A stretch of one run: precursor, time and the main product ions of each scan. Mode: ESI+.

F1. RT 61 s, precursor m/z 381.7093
above 50% of base peak: [136.075; 215.138; 381.713; 292.130]
15-50%: [380.189; 239.151; 181.095; 240.135; 129.102; 293.134]
4-15%: [239.118; 257.160; 240.100; 373.197; 137.079; 156.078; 254.152; 216.147; 270.148; 211.114; 343.234; 235.100; 275.107; 264.125; 110.073; 173.093; 207.106; 129.065; 367.196; 241.139; 249.159; 277.151; 380.142; 164.078; 119.053; 323.170]

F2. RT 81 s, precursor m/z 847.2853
above 50% of base peak: [847.282]
15-50%: [807.994; 244.131; 310.103; 328.110; 474.182]
4-15%: [276.134; 749.312; 345.161; 229.158; 444.245; 258.108; 731.308; 259.100; 332.145; 244.106; 603.240; 679.340; 198.086; 282.108; 439.156; 456.180; 582.321; 428.256; 311.092; 809.032; 319.927; 615.286; 447.202; 199.082; 285.108; 292.097; 402.220; 572.172; 245.078; 588.309]

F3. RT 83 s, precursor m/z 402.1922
above 50% of base peak: [148.060; 332.145; 235.090]
15-50%: [400.233; 230.114; 102.054; 203.102; 130.052; 129.102; 314.135; 240.131; 373.176; 185.095]
4-15%: [187.107; 270.182; 393.185; 245.079; 285.156; 199.076; 393.687; 231.116; 258.139; 217.079; 257.161; 229.117; 399.239; 133.057; 219.101; 268.159; 286.180; 189.080; 333.147; 173.129; 199.135; 197.129; 235.140]

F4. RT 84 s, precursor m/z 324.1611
above 50% of base peak: [272.135]
15-50%: [229.155; 183.147; 213.088; 301.161; 183.122; 200.150]
4-15%: [273.145; 271.152; 166.058; 255.110; 230.157; 292.156; 231.161; 173.123; 245.149; 211.084; 290.155; 210.087; 235.077; 129.106; 184.108; 227.110; 272.070; 104.056; 289.154; 230.132; 313.191; 244.142; 304.155; 269.144; 166.094; 195.096; 131.050; 309.156; 116.074]

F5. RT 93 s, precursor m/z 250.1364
above 50% of base peak: [120.082; 156.075]
15-50%: [219.150; 110.072; 247.143; 235.117]
4-15%: [102.058; 197.129; 250.135; 104.056; 236.123; 199.196; 215.139; 177.142; 208.141; 225.127; 220.155; 111.059; 157.098; 94.069; 209.102; 132.077; 181.099; 169.121; 221.101; 100.075; 162.103; 163.133; 188.079; 207.119; 159.091; 226.084; 192.083; 120.033; 129.048; 197.095]

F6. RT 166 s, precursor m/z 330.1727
above 50% of base peak: [245.114]
15-50%: [217.130; 246.121; 116.071; 227.109; 171.111; 229.148; 120.071; 148.053; 169.131; 268.163; 185.158]
4-15%: [215.145; 310.157; 215.132; 213.125; 156.078; 260.186; 221.101; 211.142; 121.082; 193.110; 195.122; 214.164; 143.121; 328.190; 166.066; 265.153; 196.104; 167.127; 197.128; 214.125; 203.153; 106.050; 115.080; 181.105]

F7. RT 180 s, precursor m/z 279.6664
above 50% of base peak: [120.081; 166.086]
15-50%: [171.148; 263.135; 199.141]
4-15%: [169.132; 183.120; 167.084; 200.146; 182.109; 172.148; 86.099; 195.113; 197.136; 166.058; 121.083; 103.055; 126.053; 264.129]
below 4%: [245.117; 167.121; 182.137; 151.074; 116.060; 149.062; 263.075; 183.149; 178.065; 252.163; 95.103; 200.121; 265.144; 150.051; 217.145; 198.107; 196.143]

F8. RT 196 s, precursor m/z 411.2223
above 50% of base peak: [116.069; 169.134]
15-50%: [213.120; 285.169; 197.133; 199.141; 229.150; 242.081; 215.144; 338.132; 409.199; 213.092; 244.127; 216.066; 248.120; 155.071; 342.192; 403.200; 156.076; 167.134; 384.127]
4-15%: [120.085; 269.153; 173.128; 185.104; 357.197; 315.117; 217.137; 342.163; 230.170; 233.072; 280.161; 311.230; 102.057; 247.141; 241.083]

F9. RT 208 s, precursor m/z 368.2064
above 50% of base peak: [116.070]
15-50%: [229.156; 185.162; 217.137]
4-15%: [120.082; 117.074; 245.123; 185.066; 227.103; 293.160; 213.159; 261.094; 220.152; 266.164; 360.194; 236.112; 297.185; 350.111; 248.138; 86.099; 186.173; 263.103; 124.117; 210.128; 231.121; 251.156; 269.166; 294.173; 103.057; 358.222; 137.082; 262.871; 181.094; 267.138; 170.118; 199.178]

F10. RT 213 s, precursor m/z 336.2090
above 50% of base peak: [132.103]
15-50%: [120.080; 171.148; 199.145; 86.095; 217.130; 245.129]
4-15%: [279.170; 263.145; 212.137; 197.130; 167.117; 294.184; 195.104; 169.135; 172.146; 200.147; 130.067; 296.192; 244.134; 121.070; 103.053; 246.142; 199.114; 205.097; 122.106; 310.207; 317.076; 212.103; 121.094; 201.104; 216.135; 183.130; 98.060; 126.061; 309.173]

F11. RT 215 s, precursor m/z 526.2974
above 50% of base peak: [526.303]
15-50%: [215.138; 395.227; 229.155; 524.283; 312.169; 413.217; 116.071; 227.153]
4-15%: [244.126; 310.156; 284.177; 171.090; 268.145; 120.079; 313.175; 282.149; 414.213; 230.157; 250.149; 263.142; 169.081; 223.151; 296.141; 172.096; 231.158; 181.100; 358.188; 168.082; 217.119; 104.055; 183.138; 228.160; 410.234; 507.282; 246.125]

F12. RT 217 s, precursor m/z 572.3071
above 50% of base peak: [229.154]
15-50%: [230.109; 344.160]
4-15%: [230.156; 231.117; 217.127; 572.304; 215.137; 197.092; 116.069; 244.131; 473.273; 171.143; 245.117; 110.070; 227.103; 183.124; 570.320; 183.142; 316.173; 251.144; 306.160; 337.220; 245.139; 199.106; 569.320; 345.163; 241.126; 474.736; 199.140; 226.118; 342.175; 243.135; 307.130; 202.126; 455.259]

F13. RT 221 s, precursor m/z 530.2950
above 50% of base peak: [229.155]
15-50%: [530.297; 215.139; 120.079; 155.085]
4-15%: [245.131; 230.155; 245.114; 284.135; 244.130; 116.069; 110.069; 283.103; 233.117; 167.120; 376.216; 198.121; 328.162; 356.179; 438.254; 272.158; 227.127; 302.151; 310.209; 409.300; 252.120; 389.217; 233.151; 399.194; 263.147; 348.196; 227.106; 326.146; 183.156; 325.171; 328.220]

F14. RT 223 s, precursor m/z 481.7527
above 50% of base peak: [229.155; 116.071; 223.103; 360.190]
15-50%: [120.078; 217.129; 294.177; 245.122; 361.198; 263.144; 215.128; 282.134; 121.087; 298.177; 479.244; 387.242; 183.159; 415.242; 213.062; 213.142; 218.141; 224.106; 264.103; 322.180; 326.275; 252.155; 211.138; 166.074; 182.070; 117.071; 173.128; 194.129; 171.143; 269.152; 316.138; 185.127]

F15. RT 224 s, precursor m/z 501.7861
above 50% of base peak: [229.154; 383.229]
15-50%: [185.165; 213.158; 245.126; 376.220; 286.175; 217.132; 230.158]
4-15%: [384.229; 136.077; 399.199; 155.082; 408.188; 214.160; 473.275; 183.148; 261.124; 116.071; 388.191; 287.177; 377.228; 186.169; 268.164; 233.126]
below 4%: [342.182; 245.097; 246.130; 218.130; 501.790; 240.171; 270.141; 211.143; 385.236; 337.216; 86.095]

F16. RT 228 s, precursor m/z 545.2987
above 50% of base peak: [229.150]
15-50%: [173.127; 326.208; 383.219; 230.112; 215.138; 543.299; 244.133; 463.249; 201.125; 217.134; 529.288; 343.177; 244.114; 211.111; 265.098; 251.152; 454.208; 327.210; 455.261]
4-15%: [86.099; 268.156; 374.199; 228.111; 140.086; 181.137; 255.185; 362.158; 530.294; 535.180; 231.161; 259.127; 245.111; 213.126; 126.096; 531.307]

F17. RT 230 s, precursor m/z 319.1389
above 50% of base peak: [319.139]
15-50%: [277.129; 231.125]
4-15%: [278.130; 233.142; 152.003; 192.067; 221.085; 85.108; 230.112; 273.118; 276.007; 218.116; 163.069; 178.135]
below 4%: [173.128; 119.931; 141.915; 189.783; 246.022; 280.735; 298.006]

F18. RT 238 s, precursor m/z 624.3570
above 50% of base peak: [229.153; 622.029]
15-50%: [230.156]
4-15%: [245.115; 230.110; 116.074; 283.127; 396.207; 290.920; 371.968; 215.136; 199.109; 255.134; 393.971; 326.189; 325.137; 227.098]
below 4%: [231.172; 455.263; 558.017; 540.009; 285.134; 213.159; 263.143; 383.208; 191.151; 350.946; 331.949; 349.958; 312.175; 344.186; 208.923; 89.061; 507.270; 115.934; 275.105]

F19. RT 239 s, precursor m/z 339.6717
above 50% of base peak: [325.139; 258.060; 240.049]
15-50%: [116.063; 325.070; 259.059; 225.165; 152.049; 249.103]
4-15%: [182.100; 189.114; 260.061; 283.080; 166.063; 211.141; 327.146; 189.024; 231.135; 167.123; 179.106; 241.088; 278.215; 323.091; 288.060; 297.072; 212.055; 325.025; 233.131; 257.087; 338.118; 251.148; 183.157; 155.136; 212.036; 326.133]

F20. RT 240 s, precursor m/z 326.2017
above 50% of base peak: [178.085; 179.091]
15-50%: [120.081]
4-15%: [245.133; 239.139; 109.103; 179.055; 324.156; 227.092; 244.099; 213.158; 289.186; 301.125; 223.127; 244.131; 185.160]
below 4%: [310.213; 310.185]

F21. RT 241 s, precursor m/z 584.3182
above 50% of base peak: [326.210; 259.118; 231.122]
15-50%: [469.260; 229.156; 584.320; 211.141; 183.151; 327.217; 260.125; 356.172; 164.047; 116.072]
4-15%: [231.086; 360.196; 264.141; 470.260; 232.126; 469.205; 357.186; 258.092; 242.157; 471.266; 169.086; 244.134; 273.115; 470.204; 217.130; 213.165; 227.100; 441.243; 582.170; 193.143; 324.180; 326.281; 462.233]

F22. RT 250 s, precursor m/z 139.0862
above 50% of base peak: [139.084]
15-50%: [120.041]
4-15%: [121.079; 109.075; 121.055; 122.079]

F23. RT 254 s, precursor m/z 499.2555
above 50% of base peak: [116.073; 215.119; 243.114; 229.154]
15-50%: [271.194; 418.284; 271.101; 376.176; 239.137; 266.118; 285.125; 368.161; 455.260; 459.215; 225.128; 336.101; 148.056; 316.119; 261.047; 197.128; 272.140; 231.167; 241.170; 245.080; 309.167; 484.313; 279.167; 286.107; 216.154; 222.118; 227.084; 154.085; 217.118; 322.069; 141.145; 271.153]

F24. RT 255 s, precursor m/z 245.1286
above 50% of base peak: [245.132]
15-50%: [162.103; 222.038; 221.041]
4-15%: [217.134; 130.051; 185.871; 83.882; 216.888]

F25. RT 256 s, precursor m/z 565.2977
above 50% of base peak: [230.113]
15-50%: [221.090; 193.096; 231.121; 199.143; 118.084; 226.118]
4-15%: [344.185; 229.156; 446.201; 559.279; 171.144; 227.098; 199.110; 222.089; 318.155; 329.184; 197.114; 447.203; 342.164; 339.191; 468.244; 183.108; 195.108; 292.167; 221.043; 193.054; 198.123; 204.082; 563.272; 472.284; 102.054; 495.246; 469.251; 214.203; 327.199]

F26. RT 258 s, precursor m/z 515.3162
above 50% of base peak: [215.141; 229.156; 199.140; 246.122; 245.101]
15-50%: [273.199; 230.154; 116.074; 455.263; 174.123; 175.088; 261.072; 217.132; 287.187; 512.281; 212.124; 233.088; 328.121; 183.153; 177.096; 439.282; 431.172; 414.225; 172.043; 211.160; 216.135; 312.145; 90.048; 167.116; 301.199; 198.126; 256.152; 121.082; 171.157; 247.129; 330.156]

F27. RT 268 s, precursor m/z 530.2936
above 50% of base peak: [229.151; 530.293]
15-50%: [155.079; 216.140; 465.204; 246.127; 295.173; 213.114; 327.214]
4-15%: [252.147; 217.077; 244.135; 302.124; 376.206; 245.135; 314.163; 399.194; 205.119; 394.235; 398.185; 344.182; 199.134; 255.089; 255.119; 398.245; 470.161; 183.147; 334.177; 341.208; 296.039; 185.077; 240.124; 276.120; 366.194; 375.149; 420.237]

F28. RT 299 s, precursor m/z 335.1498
above 50% of base peak: [182.077]
15-50%: [165.052; 136.071]
4-15%: [277.125; 182.046; 120.079; 285.112; 231.104; 291.943; 290.157; 290.211; 183.086; 181.961; 189.114; 333.210; 166.057; 291.218; 315.142; 242.003; 314.187]
below 4%: [321.978; 133.066; 137.826; 306.307; 332.809; 244.126; 164.907]

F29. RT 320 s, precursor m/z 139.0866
above 50% of base peak: [139.091]
15-50%: [92.065]
4-15%: [111.957]

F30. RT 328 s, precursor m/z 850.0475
above 50% of base peak: [808.003]
15-50%: [809.022; 359.945]
4-15%: [655.968; 431.945; 807.876; 299.917; 675.970; 248.922; 563.965; 642.932; 675.932; 379.007; 323.169; 808.963; 257.072; 277.953; 367.153; 327.980; 323.224; 809.985; 103.049; 769.341; 793.434; 543.950; 725.166; 283.048; 639.046; 173.990; 309.978; 340.937; 545.939; 171.068; 339.200; 175.989; 432.928]

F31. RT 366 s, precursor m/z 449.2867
above 50% of base peak: [449.288]
15-50%: [267.113]
4-15%: [258.963; 447.281; 291.114; 429.359; 198.150; 230.830; 285.921; 369.201; 293.176; 190.086; 442.872; 376.176]
below 4%: [302.962]

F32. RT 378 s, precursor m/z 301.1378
above 50% of base peak: [301.134]
15-50%: [196.147]
4-15%: [157.088; 245.068; 299.052; 127.139; 150.188]

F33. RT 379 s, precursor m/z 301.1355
above 50% of base peak: [301.133]
15-50%: [296.090; 299.038; 255.190; 263.237; 245.056; 140.135; 187.033; 240.227]
4-15%: [265.252; 258.238]

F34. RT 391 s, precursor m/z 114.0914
above 50% of base peak: [114.093]
4-15%: [113.071]

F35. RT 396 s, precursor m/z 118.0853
above 50% of base peak: [118.086]
4-15%: [100.876]

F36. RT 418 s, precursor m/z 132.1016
above 50% of base peak: [132.102]
15-50%: [86.094]

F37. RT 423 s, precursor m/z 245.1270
above 50% of base peak: [245.126]
15-50%: [197.130; 98.059]
4-15%: [114.115]

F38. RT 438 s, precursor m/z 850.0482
above 50% of base peak: [807.999]
15-50%: [850.044; 808.990; 809.028]
4-15%: [563.972; 808.072; 236.954; 321.920; 792.789; 809.979; 461.922; 355.075; 432.961; 588.928; 716.145; 246.908; 227.930; 329.183; 655.864; 579.536; 693.978; 790.068; 243.933; 346.808; 492.046; 381.019; 675.956; 551.508; 358.913; 635.948; 655.938; 411.023; 630.956; 327.978; 256.823; 299.949]

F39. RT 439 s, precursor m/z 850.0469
above 50% of base peak: [808.008]
15-50%: [319.926; 292.935; 675.987; 439.998; 551.501; 258.977; 482.424; 247.945; 358.934; 586.953; 808.997; 592.041; 675.933]
4-15%: [256.965; 320.921; 544.957; 753.100; 227.902; 515.981; 276.977; 243.942; 339.957; 808.894; 245.928; 552.466; 655.983; 756.084; 295.104; 811.010; 177.013; 297.929; 488.134; 563.978; 519.273; 467.161]

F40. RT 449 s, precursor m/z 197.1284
above 50% of base peak: [197.125]
15-50%: [98.056]
4-15%: [173.982; 179.112; 182.082]

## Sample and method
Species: Staphylococcus epidermidis
Mass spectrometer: maXis
Sample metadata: setting: healthy human skin isolate; medium: Tryptic Soy Broth; extract: methanol; material: bacterial culture supernatant extract
Dataset: Staphylococcus healthy skin isolates
Accession: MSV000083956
